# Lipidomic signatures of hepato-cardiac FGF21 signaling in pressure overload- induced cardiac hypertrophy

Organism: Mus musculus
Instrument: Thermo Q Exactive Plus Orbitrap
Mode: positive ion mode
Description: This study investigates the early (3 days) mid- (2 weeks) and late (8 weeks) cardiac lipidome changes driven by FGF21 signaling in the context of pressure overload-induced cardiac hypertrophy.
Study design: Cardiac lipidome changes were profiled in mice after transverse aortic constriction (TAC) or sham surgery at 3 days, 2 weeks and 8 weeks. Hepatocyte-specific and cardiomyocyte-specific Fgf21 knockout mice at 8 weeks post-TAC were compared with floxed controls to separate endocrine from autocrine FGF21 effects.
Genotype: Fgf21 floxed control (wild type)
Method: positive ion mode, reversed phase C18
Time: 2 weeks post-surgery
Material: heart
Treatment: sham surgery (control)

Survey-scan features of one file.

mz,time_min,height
901.663,7.39,9.7e4
804.550,7.41,2.3e5
828.622,7.41,2.1e5
344.227,7.41,1.9e5
558.384,7.41,1.5e5
176.128,7.41,9.2e4
842.637,7.42,8.8e5
169.170,7.42,8.3e5
640.587,7.42,2.7e5
1478.113,7.42,1.5e5
795.571,7.42,1.3e5
874.642,7.42,1.3e5
860.596,7.42,1.0e5
846.599,7.44,1.7e6
929.155,7.44,1.3e5
864.622,7.44,1.2e5
924.268,7.44,8.3e4
164.143,7.47,4.1e5
619.438,7.47,2.4e5
846.581,7.47,2.0e5
464.830,7.47,1.6e5
837.573,7.47,1.4e5
465.081,7.47,1.3e5
828.549,7.47,1.2e5
988.754,7.47,1.0e5
790.557,7.49,2.8e6
814.570,7.49,1.2e6
171.185,7.49,8.8e5
816.551,7.49,4.8e5
468.663,7.49,3.5e5
789.525,7.49,3.0e5
1403.975,7.49,1.8e5
1479.116,7.49,1.4e5
580.493,7.49,1.1e5
789.505,7.49,8.0e4
730.541,7.51,2.3e6
778.539,7.51,1.5e6
702.492,7.51,7.3e5
850.643,7.51,7.1e5
494.881,7.51,2.1e5
